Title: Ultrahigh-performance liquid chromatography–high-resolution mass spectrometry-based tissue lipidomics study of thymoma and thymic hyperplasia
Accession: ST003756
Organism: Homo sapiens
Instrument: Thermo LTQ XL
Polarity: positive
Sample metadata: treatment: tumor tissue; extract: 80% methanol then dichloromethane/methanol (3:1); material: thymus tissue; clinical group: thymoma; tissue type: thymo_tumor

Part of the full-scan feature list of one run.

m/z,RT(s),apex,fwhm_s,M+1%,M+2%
174.160,42,1.4e4,11,-,-
278.247,43,2.6e4,6,-,-
433.251,43,2.5e4,9,-,-
113.107,44,6.0e4,6,-,-
434.382,44,1.8e4,4,-,-
570.278,45,2.5e4,5,-,-
205.126,46,1.1e5,6,-,-
130.158,46,7.1e4,7,-,-
659.255,46,3.5e4,4,-,-
542.321,46,2.9e4,6,-,-
538.229,46,2.1e4,4,-,-
204.118,46,2.1e4,5,-,-
376.319,46,1.6e4,4,-,-
664.459,46,1.4e4,4,-,-
397.199,46,1.3e4,4,-,-
294.242,46,1.2e4,5,-,-
341.315,47,1.2e5,4,11,-
597.336,47,7.5e4,5,35,-
280.263,47,6.5e4,6,-,-
576.407,47,5.1e4,5,-,-
336.229,47,4.9e4,5,-,-
258.279,47,4.7e4,4,-,-
546.279,47,4.6e4,4,26,-
162.115,47,4.0e4,5,-,-
343.330,47,3.9e4,4,-,-
620.433,47,3.7e4,5,-,-
328.356,47,3.0e4,4,-,-
472.360,47,2.6e4,4,-,-
314.341,47,2.6e4,4,-,-
641.362,47,2.4e4,5,-,-
597.345,47,2.2e4,5,-,-
493.311,47,2.0e4,5,-,-
522.280,47,1.4e4,4,-,-
286.274,47,1.3e4,4,-,-
548.272,48,1.2e5,4,17,-
279.159,48,5.4e4,4,-,-
166.122,48,4.8e4,6,-,-
372.309,48,3.1e4,4,-,-
476.274,48,3.0e4,5,-,-
428.335,48,2.7e4,4,-,-
